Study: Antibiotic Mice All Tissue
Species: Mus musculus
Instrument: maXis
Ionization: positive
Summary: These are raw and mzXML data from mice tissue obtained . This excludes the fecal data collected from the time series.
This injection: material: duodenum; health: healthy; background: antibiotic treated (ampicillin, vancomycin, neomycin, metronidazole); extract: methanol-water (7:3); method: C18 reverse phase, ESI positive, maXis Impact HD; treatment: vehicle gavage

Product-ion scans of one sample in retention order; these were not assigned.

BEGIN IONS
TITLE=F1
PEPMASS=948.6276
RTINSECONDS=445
526.3749 8
525.3751 28
524.3690 100
184.0727 13
104.1080 16
END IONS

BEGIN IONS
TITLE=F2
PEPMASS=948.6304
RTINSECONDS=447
526.3776 5
525.3730 32
524.3680 100
524.3041 6
482.3217 5
341.3014 5
184.0730 33
104.1068 6
END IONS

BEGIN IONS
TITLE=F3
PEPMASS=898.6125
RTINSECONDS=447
547.3558 33
546.3522 100
488.2831 7
487.2782 18
104.1073 12
END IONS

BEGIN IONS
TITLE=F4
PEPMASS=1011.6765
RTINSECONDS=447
826.3458 5
621.2852 5
550.3515 4
547.3583 31
546.3511 100
546.2733 7
546.2241 6
525.3768 7
524.3660 21
496.3488 5
488.2880 5
487.2674 7
268.1651 4
184.0427 4
104.1067 32
END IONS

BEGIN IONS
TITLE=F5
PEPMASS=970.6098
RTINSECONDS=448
801.4059 5
750.7554 5
672.3787 4
550.3900 6
548.3628 7
547.3559 29
546.3483 100
546.2761 8
544.3401 5
524.3693 24
488.2634 8
487.2776 10
487.2202 4
462.2564 5
448.3246 5
431.2469 8
356.1966 6
341.3003 4
302.1319 6
243.1297 5
211.1242 4
104.1075 36
END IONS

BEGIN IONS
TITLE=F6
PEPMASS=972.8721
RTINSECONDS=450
572.3580 5
552.3419 5
551.3888 14
550.3829 100
547.3577 16
546.3549 36
545.3372 7
488.2425 8
424.3223 4
351.2523 5
184.0760 5
END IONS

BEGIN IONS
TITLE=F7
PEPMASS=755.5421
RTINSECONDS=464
402.2685 22
401.2657 100
377.2649 26
184.0724 93
END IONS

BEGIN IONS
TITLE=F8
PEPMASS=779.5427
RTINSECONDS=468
402.2636 26
401.2629 100
184.0720 20
END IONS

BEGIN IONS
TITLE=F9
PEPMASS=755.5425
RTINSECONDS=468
402.2684 24
401.2642 100
378.2675 7
377.2645 32
184.0723 52
END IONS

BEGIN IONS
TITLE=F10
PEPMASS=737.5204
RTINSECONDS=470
599.5006 5
437.3058 4
413.2044 5
412.2046 5
411.2031 20
409.2038 15
384.2603 5
381.7452 5
380.2769 21
379.2712 75
378.2685 100
377.2648 65
337.2696 16
335.1695 7
264.2356 10
263.2352 24
245.2281 13
END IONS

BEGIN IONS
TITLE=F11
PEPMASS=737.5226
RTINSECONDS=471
599.5027 9
413.2006 5
411.1999 13
409.2090 9
384.2503 5
380.2740 20
379.2704 77
378.2704 100
377.2657 48
338.2659 6
337.2717 13
264.2423 8
263.2370 19
245.2235 8
122.0266 8
END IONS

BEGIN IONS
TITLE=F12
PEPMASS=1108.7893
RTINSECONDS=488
782.5566 11
781.5539 46
780.5521 100
721.4764 8
END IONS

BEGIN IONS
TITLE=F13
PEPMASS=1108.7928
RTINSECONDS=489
782.5642 11
781.5559 38
780.5510 100
780.4559 5
721.4777 9
END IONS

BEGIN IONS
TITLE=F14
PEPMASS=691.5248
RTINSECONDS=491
691.5300 38
363.2820 6
313.2749 4
239.2359 5
184.0729 100
END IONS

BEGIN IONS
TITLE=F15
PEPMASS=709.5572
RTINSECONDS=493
380.2853 17
379.2816 78
354.2696 21
353.2657 100
END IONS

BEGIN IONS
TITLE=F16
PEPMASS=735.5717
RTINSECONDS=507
380.2807 16
379.2805 100
378.2683 5
377.2628 41
345.1747 4
184.0734 60
END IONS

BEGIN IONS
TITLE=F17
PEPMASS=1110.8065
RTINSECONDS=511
806.5627 4
782.5602 16
781.5566 60
780.5492 100
780.4208 6
721.4800 9
END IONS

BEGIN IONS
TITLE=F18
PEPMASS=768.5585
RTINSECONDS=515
629.4759 5
628.5511 7
627.5312 19
624.5230 6
593.4600 5
480.2907 5
462.2678 6
379.2973 5
341.3088 10
339.2871 7
337.2708 32
319.1949 5
282.2695 6
203.1770 11
184.0727 100
184.0397 9
146.9822 11
123.1225 5
117.0901 6
111.1152 5
95.0770 6
86.1010 6
END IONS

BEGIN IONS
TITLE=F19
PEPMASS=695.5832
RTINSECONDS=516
380.2757 10
379.2798 81
378.2604 13
377.2675 71
340.2884 27
339.2874 100
190.9951 6
184.0696 7
145.1019 5
END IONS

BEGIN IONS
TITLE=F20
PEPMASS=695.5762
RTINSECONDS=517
692.5823 4
382.2976 4
381.3010 7
380.2808 15
379.2794 54
379.2021 5
378.2746 21
377.2621 54
340.2881 14
339.2879 100
309.2931 4
229.0531 4
227.1806 5
186.0777 5
184.0761 8
108.0800 6
END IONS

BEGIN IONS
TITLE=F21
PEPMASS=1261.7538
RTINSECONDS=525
367.1434 16
366.1385 100
204.0856 26
END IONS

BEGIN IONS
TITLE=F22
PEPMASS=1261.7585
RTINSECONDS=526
368.1477 5
367.1422 20
366.1390 100
204.0865 21
END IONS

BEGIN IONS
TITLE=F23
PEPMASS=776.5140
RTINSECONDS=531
721.4701 20
597.4738 27
575.5143 4
575.4760 5
502.3320 5
497.2736 6
481.2876 9
480.2767 9
463.2665 5
385.2719 9
355.2602 6
337.2500 9
292.0030 4
185.0711 6
184.0712 100
161.1324 7
146.9810 44
126.0209 19
END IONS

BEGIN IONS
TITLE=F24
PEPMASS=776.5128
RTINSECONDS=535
721.4683 13
597.4910 12
575.5151 6
480.2764 7
463.2734 7
462.2567 7
421.2956 7
355.2605 4
274.1085 4
184.0730 100
146.9809 12
126.0234 12
END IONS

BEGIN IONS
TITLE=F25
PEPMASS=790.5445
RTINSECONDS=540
788.5988 4
651.5128 4
649.5229 15
457.2270 5
408.3164 7
407.3124 24
337.2727 14
186.0733 4
185.0741 11
184.0728 100
END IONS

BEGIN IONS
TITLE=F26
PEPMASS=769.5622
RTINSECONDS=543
628.5334 6
627.5333 19
625.5122 8
598.4982 6
480.2629 5
377.2582 7
342.3150 6
341.2994 9
339.2881 8
338.2592 6
337.2679 34
335.2639 8
330.3016 5
317.2492 5
285.9537 5
252.9875 6
237.1790 5
184.0734 100
175.1591 5
161.1198 5
137.0965 6
END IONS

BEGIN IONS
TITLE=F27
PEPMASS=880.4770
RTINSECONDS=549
880.4801 29
579.2604 10
575.4969 8
560.2532 6
526.2581 6
511.1944 6
457.2312 7
444.1223 6
306.9829 19
305.9827 100
305.9430 9
293.9667 6
286.0074 9
285.0299 7
284.9978 6
284.0068 11
283.0244 7
268.0045 11
244.1402 6
187.1705 6
184.0679 9
86.0942 7
END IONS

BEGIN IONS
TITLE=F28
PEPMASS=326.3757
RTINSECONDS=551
187.2249 22
186.2231 100
184.2063 22
END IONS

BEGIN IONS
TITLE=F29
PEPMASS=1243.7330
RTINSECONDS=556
782.5175 6
780.5210 11
536.5289 5
368.1168 5
367.1559 12
367.1060 11
366.1428 100
366.0439 6
205.0694 6
204.0850 15
184.0766 5
END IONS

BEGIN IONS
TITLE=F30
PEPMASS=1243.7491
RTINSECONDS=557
368.1423 5
367.1430 16
366.1400 100
205.0932 5
204.0856 25
186.0739 5
184.0774 5
END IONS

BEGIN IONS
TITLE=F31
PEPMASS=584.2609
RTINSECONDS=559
300.1394 21
299.1371 100
287.1311 6
286.1310 25
227.1167 7
END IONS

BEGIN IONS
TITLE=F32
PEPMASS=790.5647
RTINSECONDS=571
652.5430 4
651.5289 5
455.2232 4
338.2793 6
337.2683 28
185.0766 11
184.0722 100
END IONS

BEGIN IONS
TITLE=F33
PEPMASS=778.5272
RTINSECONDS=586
575.5111 6
480.2509 4
464.2759 5
462.2598 4
337.2468 11
184.0722 100
146.9804 15
END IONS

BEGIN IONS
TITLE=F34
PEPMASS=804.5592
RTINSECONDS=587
802.5236 7
785.4787 6
747.5226 11
745.4976 7
745.4598 6
743.4596 7
621.4858 12
502.2550 8
395.2614 6
233.1694 15
184.0728 100
175.1208 12
173.1327 5
148.0048 14
146.9799 17
117.0926 10
115.0746 10
99.0844 6
87.0316 7
86.0998 7
END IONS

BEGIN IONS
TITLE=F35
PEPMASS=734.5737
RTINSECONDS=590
574.5252 4
573.5341 14
572.5273 31
556.5212 12
555.5153 36
554.5160 100
536.5052 20
518.4938 8
344.2795 5
318.2997 8
314.2677 10
301.2937 12
300.2920 34
283.2833 15
282.2806 69
273.2621 5
272.2578 13
265.2577 17
264.2724 27
254.2505 5
252.2691 5
184.0742 74
END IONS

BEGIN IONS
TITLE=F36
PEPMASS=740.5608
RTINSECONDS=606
740.5687 100
738.5455 7
603.5353 5
601.5022 4
600.4944 11
599.5101 22
436.2875 3
393.2133 3
368.2928 3
314.2820 4
313.2693 23
263.2444 3
240.2560 3
203.1678 5
198.1335 4
184.0716 7
175.1297 5
133.0778 4
131.0667 4
129.0784 3
125.1051 3
81.0655 3
END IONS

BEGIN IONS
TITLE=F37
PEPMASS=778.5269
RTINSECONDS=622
721.5137 6
598.4905 6
481.2139 7
480.2746 7
464.2943 8
462.2740 9
429.0894 12
415.0363 8
371.0959 11
359.0305 8
355.0641 18
309.2505 13
299.0624 11
298.0758 9
297.1073 7
264.2672 10
261.9077 6
223.0608 11
184.0729 100
147.0663 6
146.9791 13
126.0212 6
END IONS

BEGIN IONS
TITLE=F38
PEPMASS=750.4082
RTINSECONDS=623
712.3753 14
711.3865 65
710.3808 46
709.3864 100
709.2896 8
605.3762 7
421.2607 6
386.2836 8
385.2934 8
364.2600 7
362.9985 5
184.0633 8
164.1541 7
157.0972 5
147.1132 7
132.0907 6
109.1054 7
107.0825 8
END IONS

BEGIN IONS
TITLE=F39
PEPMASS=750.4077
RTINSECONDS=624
712.3833 22
711.3776 36
710.3776 46
709.3815 100
709.2964 6
386.2748 5
385.2717 4
364.2516 4
184.0702 5
135.1157 4
END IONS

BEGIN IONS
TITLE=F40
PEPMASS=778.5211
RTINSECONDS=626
598.4664 6
597.5000 8
576.4885 7
482.2767 6
480.2812 7
373.2941 7
372.1219 6
357.0684 6
356.0735 10
355.0585 14
338.2729 7
337.2393 8
300.0719 6
299.0670 10
249.2531 7
201.0852 6
185.0798 9
184.0727 100
146.9811 12
142.9403 7
126.0181 16
124.9953 7
END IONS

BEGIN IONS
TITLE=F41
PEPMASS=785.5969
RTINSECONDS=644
337.2606 5
198.8597 6
184.0728 100
146.9846 5
END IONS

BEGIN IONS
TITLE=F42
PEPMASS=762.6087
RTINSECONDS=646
625.5058 6
601.5547 6
584.5295 6
584.4832 6
583.5354 12
582.5331 29
582.4868 5
564.5298 10
360.0168 5
355.0639 7
301.0549 5
300.2859 13
282.2762 25
282.0511 5
265.2423 6
264.2599 9
224.0901 8
185.0757 16
184.0704 100
167.0591 6
164.0004 11
135.1092 5
END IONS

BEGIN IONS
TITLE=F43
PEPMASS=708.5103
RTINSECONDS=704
666.4513 4
665.4609 13
664.4531 34
664.3964 7
663.4528 87
639.4883 5
609.4019 12
608.3902 38
607.3879 100
553.3354 7
552.3323 49
551.3268 97
496.2668 36
495.2650 58
439.2005 11
END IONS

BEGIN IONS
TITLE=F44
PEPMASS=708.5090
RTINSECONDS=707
665.4594 8
664.4523 34
663.4514 73
609.3945 6
608.3919 42
607.3881 100
553.3325 8
552.3288 34
551.3260 98
496.2625 15
495.2631 56
439.1971 8
END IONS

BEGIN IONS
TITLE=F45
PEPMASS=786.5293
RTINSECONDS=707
747.4788 6
663.4511 8
607.3998 8
552.3498 6
551.3144 7
495.2673 10
184.0727 29
178.0862 7
128.1299 7
125.0885 17
124.0881 100
123.0954 5
122.0978 41
83.0626 5
END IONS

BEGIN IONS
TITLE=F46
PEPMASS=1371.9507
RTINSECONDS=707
710.5150 10
709.5245 45
708.5181 100
708.3575 5
665.4665 14
664.4743 14
664.4454 13
664.3105 4
663.4651 22
END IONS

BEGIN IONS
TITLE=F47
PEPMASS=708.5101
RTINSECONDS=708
665.4630 6
664.4825 29
663.4813 63
609.4391 10
609.3736 7
608.4250 37
607.4123 96
607.2892 5
553.3468 7
552.3508 41
551.3454 100
497.2728 6
496.2932 23
496.2655 24
495.2696 98
439.1950 12
END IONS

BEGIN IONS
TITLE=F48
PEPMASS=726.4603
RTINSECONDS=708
687.4755 13
686.4600 51
685.4589 100
END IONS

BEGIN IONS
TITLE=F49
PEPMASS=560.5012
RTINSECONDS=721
560.4940 100
264.2634 5
224.0751 4
189.0081 3
134.0202 4
END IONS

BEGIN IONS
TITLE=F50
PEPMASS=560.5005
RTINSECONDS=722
208.8803 100
END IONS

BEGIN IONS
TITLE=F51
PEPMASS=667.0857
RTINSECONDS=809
623.0330 11
622.9850 6
622.0372 100
621.9539 11
619.7822 4
586.3191 4
527.8005 4
526.4186 6
516.2330 4
315.1750 4
295.0141 5
259.1315 5
243.1485 4
217.1475 5
203.0905 5
200.1304 4
129.1000 4
129.0711 5
110.0702 6
101.0706 4
END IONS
